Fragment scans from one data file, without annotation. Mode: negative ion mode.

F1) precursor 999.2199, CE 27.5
109.0294,3;125.0243,3;258.0164,15;259.0243,21;271.0244,21;272.0322,19;273.0397,5;285.0399,6;298.0119,2;301.0350,66;302.0385,3;313.0352,4;331.0455,43;403.0656,4;407.0763,2;421.0770,100;422.0803,5;425.0868,4;577.1341,3

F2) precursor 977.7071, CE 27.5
487.3423,100;488.3458,12;489.3490,2

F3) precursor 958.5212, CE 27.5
89.0241,29;96.9600,29;119.0349,24;201.7912,24;209.1182,100;210.1218,41;255.2330,77;256.2377,47;295.7442,30;304.9704,22;397.1328,28;409.4405,28;470.7429,29;651.1448,30;674.8591,27;675.2543,27

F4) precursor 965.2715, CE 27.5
85.0295,6;93.0346,5;111.0452,2;134.0375,3;135.0452,44;161.0244,5;173.0454,7;179.0349,44;191.0560,100;192.0597,2;353.0874,87;354.0907,4;515.1194,14

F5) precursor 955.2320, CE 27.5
79.9573,31;95.9523,9;96.9601,61;110.9758,4;329.1388,3;424.0826,3;439.1063,100;440.1093,6

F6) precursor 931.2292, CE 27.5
85.0295,6;93.0346,2;125.0244,4;161.0243,4;191.0559,100;192.0593,2;289.0716,2;353.0873,24;407.0768,3;425.0872,4;577.1348,3

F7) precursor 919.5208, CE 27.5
117.0346,30;119.0502,34;121.0296,3;145.0294,100;146.0329,3;163.0400,18;267.1969,3;285.2069,7;413.2329,11;431.2433,5;487.2716,3;505.2799,4;773.4836,8;919.5204,47

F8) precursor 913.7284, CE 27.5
455.3524,100;456.3561,13

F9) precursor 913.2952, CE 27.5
79.9573,3;95.9523,7;191.0560,3;397.1685,100;398.1720,7

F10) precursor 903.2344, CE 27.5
85.0294,5;93.0344,2;134.0374,4;135.0452,44;161.0243,5;173.0453,4;179.0348,44;191.0559,83;192.0593,2;353.0873,100;354.0909,6;387.1079,3;515.1191,7

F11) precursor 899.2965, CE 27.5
85.0294,8;93.0345,4;127.0400,2;173.0455,3;187.0763,10;191.0559,100;192.0593,3;215.0709,2;257.0816,15;275.0920,2;449.1448,11

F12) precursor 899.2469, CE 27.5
85.0294,11;87.0086,2;93.0345,4;127.0400,3;135.0452,3;191.0559,100;192.0595,3;311.0785,3;312.0862,5;325.0932,2;327.1094,24;353.0888,14;371.0992,9;545.1520,41;546.1552,4

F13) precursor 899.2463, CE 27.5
85.0294,12;93.0345,5;127.0399,3;135.0451,2;191.0559,100;192.0593,3;311.0782,2;312.0859,4;325.0938,2;327.1095,21;353.0886,16;371.0988,7;545.1519,41;546.1548,4

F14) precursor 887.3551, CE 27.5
85.0295,6;93.0346,5;173.0453,3;191.0560,100;192.0595,3;367.1030,26

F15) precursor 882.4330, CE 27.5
61.9882,100

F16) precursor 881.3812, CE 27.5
85.0294,7;93.0345,4;173.0454,2;191.0560,100;192.0594,3;367.1029,30;368.1068,2

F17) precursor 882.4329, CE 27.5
61.9883,100;96.9600,2

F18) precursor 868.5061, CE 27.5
61.9883,100

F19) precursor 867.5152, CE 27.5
79.9574,3;96.9601,3;135.0088,3;167.0349,4;191.0560,4;339.0504,3;341.0667,2;415.1791,100;416.1824,9;451.1029,2;513.1032,2;675.1343,2

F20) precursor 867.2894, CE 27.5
79.9573,3;95.9522,2;96.9600,2;109.0294,2;177.0191,3;189.0192,4;191.0560,4;217.0138,4;339.0505,4;341.0662,9;415.1791,100;416.1824,9;451.1030,10;513.1031,4;675.1318,2

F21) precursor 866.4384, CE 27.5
61.9883,100

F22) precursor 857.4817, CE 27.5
61.9882,14;96.9601,25;99.9259,12;116.9285,100;117.0197,6;191.0558,7;253.0923,15;293.2112,28;309.2066,21;857.4741,18

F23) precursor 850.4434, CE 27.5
61.9883,100

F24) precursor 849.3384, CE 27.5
71.0138,3;79.9574,5;85.0295,3;96.9601,5;113.0243,3;191.0559,2;267.0716,3;399.1841,100;400.1874,11;849.3360,6

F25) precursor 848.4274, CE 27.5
61.9883,100

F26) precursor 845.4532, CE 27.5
59.0139,5;61.9882,16;71.0139,5;75.0087,3;83.0502,5;87.0088,2;88.9880,3;89.0245,3;96.9600,3;101.0244,3;125.0972,2;163.1129,6;165.1282,2;207.1019,3;209.1180,100;210.1211,5;225.1130,2;227.1286,13;235.0816,3;245.1914,4;253.0927,10;289.1807,26;307.1910,29;308.1951,2;445.2086,2

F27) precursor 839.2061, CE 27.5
96.9600,100;323.0800,40;324.0833,3

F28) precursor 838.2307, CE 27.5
81.0457,4;85.0295,4;96.9601,4;109.0295,7;125.0354,4;132.0303,6;137.0243,5;149.0244,10;151.0401,4;155.0461,5;169.0492,7;180.0413,4;182.0569,41;184.0726,15;191.0559,34;195.0646,6;210.0883,30;215.0712,5;234.0880,6;236.0673,6;299.0558,5;301.0714,6;309.0397,8;332.0884,11;461.0876,22;484.1356,100;485.1388,12;838.2340,6

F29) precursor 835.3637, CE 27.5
79.9573,4;96.9601,100

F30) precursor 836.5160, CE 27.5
61.9883,100

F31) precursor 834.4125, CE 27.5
61.9883,100

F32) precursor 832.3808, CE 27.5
61.9883,100

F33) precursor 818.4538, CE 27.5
61.9883,100

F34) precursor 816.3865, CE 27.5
61.9883,100

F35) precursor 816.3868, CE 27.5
61.9883,100

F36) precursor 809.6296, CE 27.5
61.9883,6;455.3525,100;456.3559,15

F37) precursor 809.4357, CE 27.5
63.9622,2;71.0138,11;73.0294,2;78.9859,8;79.9573,19;80.9651,100;85.0294,3;87.0088,4;94.9808,22;97.0294,2;106.9811,4;122.9756,5;125.0245,4;134.9757,7;148.9914,7;152.9861,7;164.9862,16;206.9968,3;225.0073,24;791.4249,5;809.4350,91

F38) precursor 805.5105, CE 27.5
59.0137,2;61.9883,4;71.0138,2;89.0244,2;101.0244,2;195.1388,9;223.1339,6;253.0927,17;275.2015,5;293.2121,100;294.2152,9

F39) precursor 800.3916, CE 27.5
61.9883,100

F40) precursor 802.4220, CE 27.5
61.9883,100

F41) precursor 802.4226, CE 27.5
61.9883,100

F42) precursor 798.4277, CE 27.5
61.9883,100

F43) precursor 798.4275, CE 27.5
61.9883,100

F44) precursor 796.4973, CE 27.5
59.0137,3;61.9883,100;78.9590,10;80.9652,4;209.1181,17;223.1336,2;241.1442,12;255.2327,21;619.3609,2;704.4498,14;705.4525,3;722.4599,9;723.4658,2;779.3938,2

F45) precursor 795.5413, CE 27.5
59.0137,3;61.9882,8;81.0345,2;83.0138,2;96.9600,8;97.0659,3;125.0973,6;137.0968,3;163.1128,5;185.1178,5;191.1437,6;207.1022,3;209.1181,31;225.1127,3;245.1910,10;289.1807,40;290.1840,4;307.1912,51;308.1944,5;487.3425,100;488.3456,15

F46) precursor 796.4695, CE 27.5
61.9883,100;80.9651,7;225.0073,2

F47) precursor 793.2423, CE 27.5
85.0295,7;93.0346,5;134.0373,13;173.0453,11;191.0559,100;192.0595,4;193.0503,17;207.0885,4;367.1029,9;425.1313,2

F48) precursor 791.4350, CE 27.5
61.9883,33;68.9957,9;133.0373,9;152.9956,12;182.1985,9;209.1177,97;227.1288,22;235.0803,14;277.2170,100;415.8701,13;539.4996,10;791.4341,41

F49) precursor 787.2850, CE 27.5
433.1893,100;434.1926,12

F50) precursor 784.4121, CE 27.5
61.9883,100;80.9651,3;784.4218,4

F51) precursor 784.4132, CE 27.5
61.9883,100;80.9651,4;784.4218,4

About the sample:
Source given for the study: Coffea arabica
Instrument: Q Exactive
Dataset: Reference metabolome of Coffea arabica, several tissues, redundant spectra removed
